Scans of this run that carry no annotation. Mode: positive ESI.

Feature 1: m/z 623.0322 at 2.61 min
289.926[5],331.940[8],351.946[5]
393.960[14],413.968[11],415.964[11]
455.980[13],457.976[5],475.986[16]
477.984[30],540.002[77],541.005[9]
558.014[27],623.032[100]

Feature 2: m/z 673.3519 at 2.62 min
127.049[22],143.044[17],155.049[36]
171.044[100],189.058[30],242.092[17]
242.128[35],270.125[57],286.124[20]
341.168[50],440.240[23],483.286[17]
503.245[97],504.242[20]

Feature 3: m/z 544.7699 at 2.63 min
86.013[22],120.040[36],143.046[16]
171.045[31],177.071[53],242.091[11]
244.144[19],301.171[18],357.129[11]
372.213[19],442.721[100],443.223[44]
443.723[16],528.314[16]

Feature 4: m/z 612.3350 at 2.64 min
155.048[24],169.101[17],171.045[29]
197.101[13],229.130[30],268.110[15]
272.141[50],286.158[15],339.189[33]
367.185[26],442.222[100],443.225[25]
484.275[15],612.331[26]

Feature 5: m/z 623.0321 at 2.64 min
171.045[5],263.119[5],331.938[7]
393.959[16],413.967[9],415.965[10]
455.980[15],457.974[5],475.988[14]
477.984[28],540.003[84],541.005[9]
558.014[26],623.033[100]

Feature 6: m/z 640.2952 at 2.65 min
70.013[12],171.045[33],268.110[12]
318.115[49],339.151[19],357.164[26]
396.174[14],415.175[66],416.177[19]
481.273[19],509.269[34],525.229[13]
585.251[100],586.254[25]

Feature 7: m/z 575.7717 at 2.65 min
86.012[21],127.047[17],155.046[17]
159.043[21],171.045[49],189.058[72]
268.108[19],286.122[100],339.154[25]
396.176[33],456.202[66],457.204[16]
481.271[25],509.265[37]

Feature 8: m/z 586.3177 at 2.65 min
70.012[35],86.013[35],86.048[27]
143.046[50],155.048[39],159.042[46]
171.045[100],189.058[63],226.093[26]
242.128[29],270.125[36],286.121[75]
456.205[32],509.269[27]

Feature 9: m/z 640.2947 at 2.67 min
70.013[12],159.043[14],171.045[40]
268.110[20],318.114[56],339.153[24]
357.165[20],396.179[20],415.174[80]
416.175[19],481.271[20],509.267[34]
585.250[100],586.253[37]

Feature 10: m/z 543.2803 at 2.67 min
86.012[33],120.040[51],129.064[54]
143.046[31],157.064[59],171.044[41]
177.071[54],256.144[27],301.169[23]
313.171[44],327.187[23],398.269[32]
442.720[100],443.222[61]

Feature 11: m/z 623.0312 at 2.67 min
263.119[6],331.938[7],351.945[6]
393.961[15],413.967[8],415.963[10]
434.202[4],455.979[13],475.988[17]
477.984[31],540.003[82],541.004[10]
558.014[26],623.032[100]

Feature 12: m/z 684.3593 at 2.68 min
155.047[12],171.044[24],199.118[11]
229.131[63],256.145[20],268.109[13]
286.121[12],286.159[26],318.114[45]
399.213[100],400.216[23],513.263[38]
514.265[14],684.358[26]

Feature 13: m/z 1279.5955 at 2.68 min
415.172[15],509.264[8],585.251[98]
586.254[26],587.268[5],695.339[19]
696.344[6],698.347[4],1093.526[13]
1094.533[10],1279.592[100]

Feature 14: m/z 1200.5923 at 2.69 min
341.211[6],426.224[7],442.221[13]
499.245[9],523.288[8],684.376[7]
861.453[5],987.459[7],987.977[13]
989.511[12],1015.991[9],1016.490[11]
1016.997[9],1200.591[100]

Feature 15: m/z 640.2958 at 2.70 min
86.048[20],171.045[41],183.119[20]
268.109[24],318.113[35],411.721[23]
415.173[45],496.758[100],497.262[40]
497.760[27],509.265[21],585.251[51]
586.252[22],612.312[44]

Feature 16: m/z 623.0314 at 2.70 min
289.924[5],331.939[10],351.946[5]
393.960[16],413.968[10],415.965[12]
455.980[13],475.987[18],477.983[31]
478.980[4],540.001[76],541.005[8]
558.014[26],623.033[100]

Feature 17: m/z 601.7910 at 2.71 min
86.012[17],141.029[14],143.046[13]
159.044[34],171.045[19],187.043[19]
244.144[15],286.085[38],371.180[12]
414.227[54],415.229[14],508.754[100]
509.256[64],509.754[18]

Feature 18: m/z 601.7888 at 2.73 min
86.012[24],141.029[19],143.046[15]
159.043[40],171.045[24],187.042[24]
244.143[18],286.085[45],371.181[18]
414.226[66],415.227[16],508.753[100]
509.253[70],509.754[21]

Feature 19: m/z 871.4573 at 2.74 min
189.057[50],272.104[24],343.148[23]
485.271[27],495.253[21],513.262[81]
514.266[19],570.287[21],655.378[33]
665.363[24],683.373[100],684.376[50]
701.346[45],871.461[55]

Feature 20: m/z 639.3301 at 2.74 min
70.012[14],86.047[16],155.048[36]
171.043[39],183.119[16],229.130[37]
286.121[13],411.721[33],412.218[16]
496.759[100],497.262[62],497.762[23]
555.294[15],612.311[39]

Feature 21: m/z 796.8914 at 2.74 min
116.029[20],155.047[33],173.060[50]
211.118[16],325.170[19],383.219[34]
384.224[19],440.247[26],577.263[15]
605.777[21],665.364[17],710.847[16]
795.355[100],796.893[38]

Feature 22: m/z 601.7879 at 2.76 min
86.012[18],141.029[13],143.045[15]
159.042[30],171.044[22],187.043[14]
286.086[38],371.179[10],414.225[51]
415.229[10],431.202[12],508.754[100]
509.254[51],509.757[16]

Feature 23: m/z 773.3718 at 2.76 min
189.058[72],258.123[23],286.122[34]
300.136[25],399.213[29],415.176[32]
444.202[25],454.187[29],472.197[66]
557.289[83],567.276[22],585.287[100]
586.292[30],773.373[22]

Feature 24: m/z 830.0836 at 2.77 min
127.047[100],155.048[62],171.046[13]
183.119[13],189.059[13],286.122[12]
483.208[13],496.758[70],497.263[29]
555.294[12],612.307[22],627.268[15]
748.361[14],830.090[14]

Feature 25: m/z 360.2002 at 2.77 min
84.033[7],86.048[100],87.992[8]
104.989[23],127.046[8],132.065[22]
141.065[8],156.069[9],163.043[22]
183.084[12],201.096[60],212.065[10]
229.093[12],247.107[13]

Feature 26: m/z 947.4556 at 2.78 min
189.057[43],272.102[25],284.142[44]
472.233[100],473.239[31],476.206[28]
488.243[20],555.278[61],741.358[30]
743.360[62],744.363[21],759.371[72]
760.376[43],947.458[82]

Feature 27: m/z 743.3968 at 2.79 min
157.063[9],171.045[12],189.057[10]
225.135[9],256.144[9],299.191[9]
313.171[35],318.114[100],319.118[15]
324.213[8],327.188[17],398.267[22]
426.263[19],743.398[10]

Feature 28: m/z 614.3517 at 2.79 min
129.063[25],157.063[23],171.045[15]
189.059[100],190.061[12],197.138[14]
225.135[15],228.109[14],256.147[16]
313.170[48],314.175[13],327.190[28]
398.265[33],426.264[24]

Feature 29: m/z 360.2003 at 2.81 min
86.048[49],104.991[35],110.028[7]
132.061[9],141.068[28],156.069[26]
163.043[44],170.029[27],183.083[11]
184.065[9],201.096[100],202.100[14]
229.091[12],274.954[9]

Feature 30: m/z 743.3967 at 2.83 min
86.012[10],171.045[18],189.060[14]
214.095[8],260.103[18],313.171[34]
314.174[11],318.114[100],319.114[14]
327.188[25],398.265[36],426.264[23]
427.268[8],743.397[8]

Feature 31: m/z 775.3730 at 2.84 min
86.012[9],86.049[12],120.040[8]
127.047[11],171.044[20],189.058[10]
260.103[100],261.103[11],268.109[10]
286.129[7],472.200[8],496.755[12]
602.311[15],674.311[8]

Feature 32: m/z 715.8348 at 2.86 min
86.011[13],143.079[7],171.045[18]
229.130[9],256.140[6],260.104[100]
261.105[13],270.121[7],372.137[12]
513.222[6],577.263[15],597.314[16]
627.307[7],655.309[10]

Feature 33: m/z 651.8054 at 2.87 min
70.014[6],86.011[8],86.050[6]
120.041[19],143.045[7],147.042[9]
155.047[9],171.045[29],188.073[8]
260.103[100],261.103[10],337.090[66]
483.250[7],527.248[7]

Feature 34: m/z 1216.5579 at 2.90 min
284.145[8],460.250[9],488.248[12]
541.222[24],559.228[9],729.306[99]
730.312[33],731.312[9],842.392[9]
1012.466[38],1013.468[11],1028.478[15]
1029.469[9],1216.563[100]

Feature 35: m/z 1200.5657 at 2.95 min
460.245[7],488.244[8],541.221[34]
542.228[13],543.244[13],713.313[100]
714.315[32],715.319[10],824.380[12]
996.477[26],997.484[12],1028.482[19]
1029.477[10],1200.563[92]

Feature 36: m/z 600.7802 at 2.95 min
171.045[22],173.061[100],174.064[9]
177.070[13],256.145[11],263.119[8]
284.141[10],320.144[7],371.140[8]
417.208[13],460.253[10],488.249[9]
513.229[8],541.221[26]

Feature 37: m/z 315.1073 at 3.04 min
84.033[8],98.932[8],104.990[57]
105.994[6],116.947[9],149.025[100]
150.029[13],176.959[8],194.970[7]
212.986[9],292.968[4]

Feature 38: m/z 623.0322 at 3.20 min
289.925[4],331.938[8],351.948[8]
393.961[16],413.967[10],415.964[12]
455.980[13],457.974[5],475.987[15]
477.984[29],540.003[82],541.006[10]
558.014[28],623.032[100]

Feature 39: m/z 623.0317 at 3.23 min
331.940[11],351.947[7],393.959[20]
413.969[15],415.965[13],455.980[17]
457.976[4],475.988[20],477.983[33]
540.003[91],541.008[9],558.015[31]
559.014[5],623.032[100]

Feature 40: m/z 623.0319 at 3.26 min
289.926[6],331.941[10],351.948[7]
353.944[5],393.960[14],413.968[12]
415.965[11],455.981[14],475.988[20]
477.984[33],540.002[81],541.007[8]
558.014[30],623.032[100]

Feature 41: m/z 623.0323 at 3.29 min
289.925[8],331.939[9],351.947[8]
393.960[18],413.968[14],415.964[12]
455.980[15],457.976[6],475.988[22]
477.984[37],540.002[86],541.005[10]
558.015[31],623.032[100]

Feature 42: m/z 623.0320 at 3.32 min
289.925[5],331.938[7],351.947[7]
393.960[16],413.969[11],415.963[13]
455.979[14],475.988[22],477.984[38]
540.003[86],541.007[7],558.014[34]
559.019[5],623.032[100]

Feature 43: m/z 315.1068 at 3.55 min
98.931[10],104.990[44],116.944[7]
134.957[5],149.024[100],150.027[12]
194.971[13],292.965[6]

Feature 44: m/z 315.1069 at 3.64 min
84.034[6],98.929[12],104.989[48]
116.945[14],129.063[5],134.957[9]
149.024[100],150.030[9],176.960[6]
194.975[5]

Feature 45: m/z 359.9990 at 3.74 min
84.033[6],98.931[10],104.990[24]
116.945[7],163.043[100],192.079[6]
255.153[6],256.943[8],274.954[14]
292.970[24]

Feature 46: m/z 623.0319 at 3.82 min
289.925[6],331.938[10],351.945[5]
393.960[17],413.968[10],415.964[13]
455.979[15],475.987[19],477.984[31]
478.982[5],540.003[85],541.003[10]
558.015[33],623.032[100]

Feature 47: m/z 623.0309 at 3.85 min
289.925[4],331.938[9],351.944[6]
393.960[17],413.969[12],415.965[11]
455.979[14],457.976[5],475.988[18]
477.982[33],540.003[80],541.006[9]
558.013[32],623.032[100]

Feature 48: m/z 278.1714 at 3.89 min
91.008[47],105.026[62],117.029[71]
155.051[48],178.047[25],179.055[38]
191.057[100],192.063[29],203.059[28]
204.066[36],205.074[57],218.084[82]
233.109[95],278.171[49]

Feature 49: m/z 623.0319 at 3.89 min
331.938[7],351.949[7],393.960[16]
413.967[11],415.963[12],455.981[13]
457.980[5],475.988[19],477.983[27]
540.003[80],541.004[8],558.014[28]
623.032[100]

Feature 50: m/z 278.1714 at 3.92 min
91.007[50],105.026[62],117.029[69]
155.051[39],178.047[25],179.055[36]
191.057[100],192.063[28],203.059[26]
204.066[35],205.074[55],218.084[73]
233.109[87],278.171[41]

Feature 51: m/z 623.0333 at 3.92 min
289.925[5],331.938[8],351.947[6]
393.961[13],413.967[9],415.965[9]
455.980[14],475.987[16],477.983[28]
478.980[4],540.003[79],541.006[7]
558.015[26],623.032[100]

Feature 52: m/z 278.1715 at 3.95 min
91.007[56],105.026[65],117.029[74]
129.031[27],155.051[48],178.047[32]
179.055[45],191.057[100],203.059[30]
204.066[43],205.074[64],218.083[74]
233.109[82],278.171[43]

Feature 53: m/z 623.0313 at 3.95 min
289.923[4],331.940[7],351.947[7]
393.961[17],413.969[10],415.966[10]
455.978[13],457.977[5],475.988[17]
477.983[31],540.003[85],541.004[11]
558.015[32],623.031[100]

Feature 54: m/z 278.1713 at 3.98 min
91.007[50],105.026[71],117.029[72]
129.031[27],155.052[48],178.047[35]
179.055[36],191.057[97],203.058[33]
204.066[31],205.074[56],218.084[71]
233.109[100],278.172[36]

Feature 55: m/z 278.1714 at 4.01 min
91.007[36],105.026[49],117.029[72]
129.031[24],155.052[43],178.047[32]
179.054[38],191.057[100],192.062[31]
204.065[32],205.073[70],218.085[64]
233.109[85],278.172[43]

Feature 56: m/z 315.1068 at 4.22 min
80.898[8],98.930[18],104.989[46]
116.944[12],134.956[9],149.025[100]
150.029[19],176.959[10],194.974[12]
250.948[6],279.216[8],292.972[6]

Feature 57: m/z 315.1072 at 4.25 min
98.929[6],104.990[29],116.944[9]
149.025[100],150.027[8],152.971[8]
176.958[11],194.969[15],212.984[8]
292.968[5]

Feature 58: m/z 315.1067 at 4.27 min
81.022[5],97.027[6],98.931[12]
104.990[42],134.958[6],149.023[100]
150.030[8],194.973[8],212.985[7]
257.011[5],275.092[5]

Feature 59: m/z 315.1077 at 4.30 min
95.038[5],98.930[9],104.990[44]
109.058[5],116.946[12],123.038[5]
149.024[100],150.026[6],176.954[5]
194.969[7]

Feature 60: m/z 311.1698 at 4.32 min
111.002[8],125.020[6],135.006[5]
153.021[26],181.092[8],191.078[17]
209.091[100],210.093[21],237.089[16]
238.096[4]

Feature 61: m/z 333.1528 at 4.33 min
104.990[25],149.024[100],150.028[14]
333.152[13]

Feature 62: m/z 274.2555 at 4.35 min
88.029[14],98.931[9],102.046[9]
105.026[3],106.043[11],123.078[3]
133.064[4],134.960[3],139.152[4]
161.062[4],176.955[4],230.225[5]
256.244[12],274.256[100]

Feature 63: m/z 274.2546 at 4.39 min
88.029[10],98.929[11],102.047[7]
106.043[21],107.042[6],128.917[5]
152.973[5],167.938[4],230.225[6]
256.243[14],274.255[100]

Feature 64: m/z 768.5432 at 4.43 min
376.249[100],377.252[24],378.251[5]
393.275[5],394.262[10],398.232[48]

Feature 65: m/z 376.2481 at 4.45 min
208.119[5],209.102[18],210.109[4]
218.104[12],219.092[3],275.156[9]
276.177[2],292.185[42],293.168[13]
294.175[3],302.169[32],303.171[5]
358.245[3],376.248[100]

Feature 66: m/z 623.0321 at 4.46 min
289.926[4],331.942[7],393.959[14]
413.968[11],415.964[11],455.980[14]
457.972[5],475.987[15],477.983[27]
540.003[77],541.007[8],558.015[29]
623.032[100]

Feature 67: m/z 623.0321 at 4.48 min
331.939[9],351.947[6],353.939[5]
393.960[20],413.966[10],415.964[11]
455.982[15],457.977[6],475.987[16]
477.982[31],540.002[81],541.006[11]
558.014[28],623.033[100]

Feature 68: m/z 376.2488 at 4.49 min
208.119[6],209.102[30],210.103[3]
218.102[8],219.108[3],275.156[14]
276.156[2],292.184[35],292.967[2]
293.174[10],302.169[21],303.173[9]
358.242[4],376.249[100]

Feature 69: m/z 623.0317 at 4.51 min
289.925[4],331.940[7],351.946[5]
393.959[14],413.967[10],415.963[14]
455.980[14],457.975[5],475.986[19]
477.984[29],540.003[85],541.004[8]
558.015[29],623.032[100]

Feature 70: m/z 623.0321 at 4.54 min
289.924[6],331.937[7],351.946[7]
393.959[16],413.970[10],415.964[12]
455.981[14],457.978[6],475.988[23]
477.984[34],540.003[78],541.008[10]
558.015[31],623.033[100]

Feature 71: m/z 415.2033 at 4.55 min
91.007[6],107.044[14],119.044[100]
120.049[11],135.042[20]

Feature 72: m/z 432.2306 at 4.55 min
104.949[5],107.043[11],119.045[100]
120.047[10],129.016[4],135.043[70]
136.047[11]

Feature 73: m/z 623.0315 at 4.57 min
289.925[5],331.940[9],351.946[7]
393.959[19],413.967[12],415.963[12]
455.979[15],475.988[16],477.984[36]
478.978[5],540.003[93],541.006[11]
558.013[34],623.032[100]

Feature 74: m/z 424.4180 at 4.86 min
72.029[7],81.020[5],126.089[36]
176.044[6],182.920[7],219.108[5]
262.958[6],336.311[53],337.314[18]
353.336[19],407.391[100],408.398[17]
409.395[7],424.417[15]

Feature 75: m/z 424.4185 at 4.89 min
72.030[22],95.040[8],104.949[9]
126.088[39],176.034[6],180.954[5]
262.968[5],336.312[71],337.316[9]
353.340[18],354.338[6],407.390[100]
408.397[25],424.418[20]

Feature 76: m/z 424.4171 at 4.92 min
72.029[15],126.087[15],262.963[5]
336.312[43],337.316[19],353.337[24]
407.389[100],408.394[40],424.419[31]

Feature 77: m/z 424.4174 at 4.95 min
72.029[16],104.948[7],126.088[23]
336.312[52],337.313[7],353.338[11]
354.341[4],407.390[100],408.397[30]
409.399[5],424.421[23]

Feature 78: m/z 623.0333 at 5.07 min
289.925[6],331.938[11],353.943[5]
393.960[18],413.966[12],415.963[13]
455.980[18],457.976[5],475.987[17]
477.983[34],540.004[91],541.005[8]
558.014[31],623.032[100]

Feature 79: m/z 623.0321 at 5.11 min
331.940[10],333.933[5],351.946[8]
353.942[5],393.961[15],413.965[10]
415.963[10],455.981[17],475.987[14]
477.984[27],540.003[83],541.008[10]
558.015[31],623.032[100]

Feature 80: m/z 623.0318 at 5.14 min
331.939[10],351.947[7],353.938[6]
393.959[21],413.968[12],415.962[16]
455.980[19],457.978[6],475.990[20]
477.982[37],540.003[92],541.004[8]
558.014[36],623.033[100]

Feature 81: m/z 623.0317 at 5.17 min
289.924[5],331.938[8],351.947[7]
393.961[19],395.955[5],413.966[13]
415.964[11],455.980[19],475.986[21]
477.983[36],540.003[86],541.005[10]
558.013[29],623.032[100]

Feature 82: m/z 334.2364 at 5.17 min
67.001[6],82.897[5],95.039[7]
104.949[14],104.991[26],109.058[5]
123.042[6],123.077[12],133.063[5]
149.025[100],150.027[12],245.206[9]

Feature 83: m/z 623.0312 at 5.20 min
289.926[6],331.938[9],373.953[5]
393.960[15],413.966[13],415.964[9]
455.981[14],457.976[5],475.988[17]
477.981[31],540.003[81],541.005[8]
558.014[30],623.032[100]

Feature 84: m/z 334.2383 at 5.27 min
104.950[7],104.990[29],149.025[100]
175.116[5]

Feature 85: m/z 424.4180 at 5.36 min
72.029[15],126.088[29],336.312[55]
337.316[14],353.339[21],407.390[100]
408.392[34],424.420[27]

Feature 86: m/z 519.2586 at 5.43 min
104.950[5],123.075[4],128.915[6]
132.947[4],134.966[4],175.001[4]
176.037[6],186.964[6],517.353[4]
517.469[3],519.259[100]

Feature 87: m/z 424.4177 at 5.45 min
72.029[14],126.088[34],336.312[67]
337.313[12],353.341[17],354.345[5]
407.390[100],408.393[35],424.418[26]

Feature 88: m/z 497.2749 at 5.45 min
104.949[11],128.914[7],186.966[14]
248.952[5],365.166[6],441.211[32]
442.211[5],497.274[100]

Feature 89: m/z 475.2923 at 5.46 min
104.946[5],146.969[4],147.080[5]
175.002[4],228.960[9],251.026[72]
252.029[17],307.093[100],308.096[22]
363.160[89],364.164[18],419.233[6]
473.338[16]

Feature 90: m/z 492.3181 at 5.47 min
104.950[5],128.916[5],134.967[5]
186.967[10],244.933[4],251.024[30]
252.029[7],307.094[67],308.095[13]
363.161[100],364.165[35],419.228[21]
420.228[6]

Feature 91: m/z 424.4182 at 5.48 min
72.029[14],126.089[27],127.093[4]
336.311[63],337.316[17],353.340[17]
407.390[100],408.393[34],409.400[5]
424.418[32]

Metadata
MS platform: impact HD
Preparation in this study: Culture extracts by C18 SPE, resuspended in 80% methanol with amitriptyline standard; UltiMate 3000 UPLC, Kinetex C18 column (50x2.1 mm), Maxis Q-TOF, ESI positive, 5-100% acetonitrile gradient.
Study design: Four DSMZ bacterial strains were cultured in four DSMZ media at two temperatures and extracted with methanol or water by C18 SPE. The exometabolome was profiled by LC-MS/MS to validate the predicted ngercheumicin nonribosomal peptide cluster of Photobacterium galatheae.
Medium: DSMZ medium 514
Run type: medium control
Setting: growth temperature 28 C
Extract: water
Study: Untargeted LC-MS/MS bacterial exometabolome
